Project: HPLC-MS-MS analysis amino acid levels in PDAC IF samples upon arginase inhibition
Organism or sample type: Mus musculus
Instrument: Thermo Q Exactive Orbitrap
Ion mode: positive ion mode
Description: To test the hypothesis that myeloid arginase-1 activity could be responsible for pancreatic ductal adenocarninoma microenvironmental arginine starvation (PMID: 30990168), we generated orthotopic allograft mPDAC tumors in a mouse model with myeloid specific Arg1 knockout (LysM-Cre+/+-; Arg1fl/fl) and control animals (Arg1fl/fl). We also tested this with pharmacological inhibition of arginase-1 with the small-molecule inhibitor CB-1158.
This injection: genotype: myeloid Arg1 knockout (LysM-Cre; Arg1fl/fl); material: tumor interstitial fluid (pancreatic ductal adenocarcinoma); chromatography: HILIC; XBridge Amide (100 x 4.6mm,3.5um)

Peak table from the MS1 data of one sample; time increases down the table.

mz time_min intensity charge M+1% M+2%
272.1853 5.67 1.6e5 - - -
206.1385 5.67 1.1e5 - - -
243.1814 5.67 1.0e5 - - -
392.2786 5.67 1.0e5 - - -
123.0716 5.67 7.3e4 - - -
412.2684 5.67 4.8e4 - - -
185.1282 5.69 1.9e5 - - -
240.1504 5.69 1.2e5 - - -
250.1104 5.69 9.0e4 - - -
223.0842 5.69 6.4e4 - - -
207.1101 5.69 3.8e4 - - -
464.2175 5.69 3.6e4 - - -
343.2948 5.72 5.8e5 1 21 -
176.9922 5.72 2.6e5 - - -
441.3311 5.72 1.7e5 1 33 -
381.2506 5.72 1.2e5 - - -
161.0183 5.72 9.4e4 - - -
376.3414 5.72 3.2e4 - - -
302.2433 5.74 6.4e5 1 15 -
226.1799 5.74 6.2e5 - - -
282.1463 5.74 3.6e5 1 14 -
266.1724 5.74 3.1e5 1 12 -
192.9662 5.74 2.5e5 - - -
464.3359 5.74 2.3e5 1 32 -
490.3287 5.74 1.2e5 1 31 -
488.3110 5.74 7.5e4 - - -
304.1281 5.74 5.2e4 - - -
194.9643 5.74 4.5e4 - - -
402.3508 5.74 4.5e4 - - -
197.0893 5.74 4.3e4 - - -
157.0970 5.74 4.2e4 - - -
320.1020 5.74 4.1e4 - - -
368.2787 5.77 5.2e5 1 20 -
331.2044 5.77 3.6e5 1 16 -
357.2853 5.77 2.9e5 1 15 -
335.2114 5.77 1.4e5 - - -
111.0552 5.77 1.1e5 - - -
389.2572 5.77 7.6e4 1 38 -
369.1598 5.77 4.6e4 - - -
212.9713 5.77 4.1e4 - - -
303.2279 5.77 4.0e4 - - -
198.1850 5.77 3.0e4 - - -
202.9618 5.79 1.1e5 - - -
231.0350 5.79 4.5e4 - - -
486.2953 5.79 4.0e4 - - -
490.3512 5.79 3.6e4 - - -
343.2584 5.81 8.4e5 1 19 -
298.0964 5.81 4.6e5 1 12 -
186.9879 5.81 1.2e5 - - -
381.2144 5.81 9.1e4 - - -
247.0089 5.81 7.3e4 - - -
365.2401 5.81 4.9e4 - - -
303.2385 5.81 3.8e4 - - -
81.0470 5.81 3.7e4 - - -
100.0392 5.81 3.7e4 - - -
98.0712 5.81 3.5e4 - - -
171.0140 5.81 3.0e4 - - -
401.3114 5.84 5.4e5 1 23 -
271.2741 5.84 1.3e5 - - -
452.3128 5.84 1.3e5 - - -
356.2788 5.84 4.3e4 - - -
410.2895 5.84 3.6e4 - - -
344.2789 5.86 6.5e5 1 22 -
462.2973 5.86 3.1e5 1 25 -
476.2533 5.86 2.4e5 1 21 -
118.0660 5.86 1.7e5 - - -
444.3677 5.86 1.6e5 1 33 -
131.0814 5.86 1.1e5 - - -
460.2788 5.86 1.1e5 1 28 -
462.3205 5.86 3.9e4 - - -
301.1866 5.86 3.3e4 - - -
221.1695 5.89 8.0e4 - - -
279.6465 5.89 5.1e4 - - -
366.2627 5.89 5.0e4 - - -
157.1698 5.89 4.7e4 - - -
303.3082 5.89 4.4e4 - - -
130.1589 5.91 7.1e5 - - -
304.2226 5.91 5.8e5 1 15 -
342.2634 5.91 3.5e5 - - -
228.1592 5.91 1.3e5 - - -
284.1255 5.91 1.3e5 - - -
124.0833 5.91 8.6e4 - - -
268.1518 5.91 5.4e4 - - -
407.2399 5.91 4.7e4 - - -
82.0417 5.91 4.1e4 - - -
230.1394 5.91 3.2e4 - - -
302.2143 5.93 3.0e5 1 17 -
442.3522 5.93 1.7e5 1 30 -
423.2135 5.93 1.2e5 1 31 -
288.1600 5.93 6.7e4 - - -
348.2737 5.93 4.2e4 - - -
211.1327 5.93 3.9e4 - - -
80.0368 5.93 3.1e4 - - -
440.3363 5.96 2.3e5 1 24 -
339.2403 5.96 1.8e5 - - -
460.2932 5.96 1.7e5 2 43 -
240.2319 5.96 1.4e5 - - -
438.2809 5.96 9.1e4 2 41 -
245.0993 5.96 8.1e4 - - -
436.2813 5.96 7.2e4 - - -
322.2330 5.96 5.5e4 - - -
416.2666 5.96 5.0e4 - - -
274.2374 5.96 4.9e4 - - -
261.0734 5.96 4.4e4 - - -
272.1967 5.96 4.1e4 - - -
424.2818 5.96 3.1e4 - - -
482.3234 5.98 5.0e5 1 30 -
492.7708 5.98 1.2e5 2 36 -
470.7570 5.98 7.9e4 2 44 -
323.2664 5.98 7.2e4 - - -
438.3209 5.98 7.1e4 - - -
481.2224 5.98 4.9e4 - - -
418.2426 5.98 4.2e4 - - -
144.1746 5.98 4.1e4 - - -
439.1931 5.98 3.1e4 - - -
194.1035 5.98 2.9e4 - - -
480.3081 6.01 7.3e5 1 27 36
300.1989 6.01 6.5e5 1 19 6
250.0933 6.01 3.1e5 1 15 -
388.2687 6.01 2.7e5 - - -
300.2893 6.01 2.7e5 - - -
335.2212 6.01 2.1e5 1 21 -
416.3364 6.01 2.1e5 1 25 -
234.9169 6.01 2.0e5 - - -
330.2495 6.01 1.8e5 - - -
410.2659 6.01 1.1e5 - - -
186.9952 6.01 1.0e5 - - -
255.2192 6.01 9.1e4 2 39 -
456.3158 6.01 8.2e4 - - -
300.9459 6.01 6.7e4 - - -
468.3441 6.01 6.5e4 - - -
286.2122 6.01 6.2e4 - - -
448.7445 6.01 6.2e4 - - -
284.9719 6.01 4.6e4 - - -
395.1669 6.01 4.0e4 - - -
326.2171 6.01 3.6e4 - - -
347.1462 6.01 3.1e4 - - -
478.2923 6.03 4.7e5 1 24 -
468.3079 6.03 4.6e5 1 23 -
477.2454 6.03 8.6e4 - - -
317.1889 6.03 7.1e4 - - -
161.9926 6.03 6.1e4 - - -
412.2896 6.03 5.7e4 - - -
476.2746 6.03 4.8e4 - - -
118.8298 6.03 4.5e4 - - -
388.2266 6.03 4.3e4 - - -
490.2901 6.03 3.8e4 - - -
315.2639 6.03 3.7e4 - - -
321.1963 6.03 3.6e4 - - -
310.1522 6.03 3.2e4 - - -
459.3513 6.05 1.2e5 1 31 -
414.3209 6.05 1.1e5 - - -
372.2737 6.05 9.3e4 - - -
337.2368 6.05 9.2e4 - - -
319.1149 6.05 7.4e4 - - -
455.1092 6.05 5.4e4 - - -
492.2492 6.05 4.8e4 - - -
236.9150 6.05 4.4e4 - - -
316.9197 6.05 4.3e4 - - -
319.2260 6.05 3.7e4 - - -
368.2641 6.05 3.4e4 - - -
417.1536 6.05 3.3e4 - - -
121.9696 6.05 2.9e4 - - -
182.1902 6.08 2.0e5 - - -
440.3131 6.08 1.7e5 1 26 -
434.1805 6.08 1.5e5 1 25 16
340.2474 6.08 1.5e5 - - -
412.3049 6.08 1.4e5 - - -
430.3380 6.08 1.3e5 - - -
328.2478 6.08 1.1e5 - - -
372.2852 6.08 9.1e4 - - -
276.1989 6.08 8.7e4 - - -
389.2722 6.08 7.1e4 - - -
452.2766 6.08 6.7e4 - - -
433.2196 6.08 5.6e4 - - -
298.1855 6.08 4.6e4 - - -
268.1308 6.08 3.6e4 - - -
170.8542 6.08 2.9e4 - - -
497.2355 6.08 2.9e4 - - -
124.0869 6.10 5.2e5 1 7 -
316.2477 6.10 3.5e5 1 21 -
388.3052 6.10 1.4e5 - - -
382.2580 6.10 1.2e5 - - -
127.0864 6.10 1.0e5 - - -
183.1127 6.10 9.9e4 - - -
203.1388 6.10 9.7e4 - - -
282.1909 6.10 9.1e4 - - -
231.1701 6.10 7.7e4 - - -
443.3213 6.10 7.5e4 - - -
250.9563 6.10 7.1e4 - - -
266.9302 6.10 6.9e4 - - -
354.9855 6.10 6.5e4 - - -
212.1643 6.10 6.5e4 - - -
370.2695 6.10 4.8e4 - - -
303.0349 6.10 4.1e4 - - -
337.1256 6.10 4.0e4 - - -
319.0089 6.10 3.8e4 - - -
360.9578 6.10 3.8e4 - - -
253.1910 6.10 3.7e4 - - -
194.9455 6.10 3.6e4 - - -
